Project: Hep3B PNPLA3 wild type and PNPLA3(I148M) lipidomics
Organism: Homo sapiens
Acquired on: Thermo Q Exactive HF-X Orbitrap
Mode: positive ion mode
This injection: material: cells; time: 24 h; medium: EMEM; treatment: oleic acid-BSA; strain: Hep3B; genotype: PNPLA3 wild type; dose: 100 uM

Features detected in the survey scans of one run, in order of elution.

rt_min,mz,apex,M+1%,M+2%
22.52,874.7856,1.9e6,68,-
22.52,957.8239,1.3e6,76,-
22.52,551.5032,1.2e6,38,-
22.52,822.7532,9.9e5,-,-
22.52,800.7261,8.6e5,49,-
22.52,824.7691,8.5e5,51,-
22.52,880.8289,5.9e5,-,-
22.53,992.9205,2.5e6,62,21
22.59,996.9314,8.2e5,68,31
22.63,1000.9025,5.7e5,-,-
22.64,1007.8986,2.0e6,72,30
22.64,1058.9676,9.0e5,77,34
22.64,1023.8726,6.1e5,77,-
22.66,703.6544,9.5e5,30,-
22.67,946.9160,2.5e6,93,30
22.67,750.7122,2.0e6,-,-
22.67,1483.3900,8.3e5,102,63
22.67,546.2849,7.9e5,-,-
22.67,760.6893,6.6e5,-,-
22.69,1047.9288,1.7e6,77,29
22.69,981.8837,1.7e6,74,-
22.69,1032.9522,7.6e5,71,24
22.70,1069.9876,1.3e6,69,26
22.70,1263.1868,1.1e6,98,41
22.70,1068.9872,6.9e5,-,-
22.70,1098.9980,6.6e5,105,33
22.70,1063.9033,5.7e5,58,-
22.72,647.6334,1.7e6,60,18
22.72,925.8559,7.9e5,51,-
22.73,920.9002,6.8e6,72,23
22.73,986.8842,5.5e5,-,-
22.75,950.9110,7.9e6,71,22
22.75,1212.9901,1.0e6,78,45
22.75,1092.9896,7.8e5,86,-
22.76,621.6191,1.0e6,47,-
22.76,243.2111,5.7e5,-,-
22.78,1436.3107,2.2e6,114,55
22.78,1076.0142,1.2e6,71,-
22.78,780.7221,1.0e6,48,-
22.78,1415.3357,7.3e5,-,-
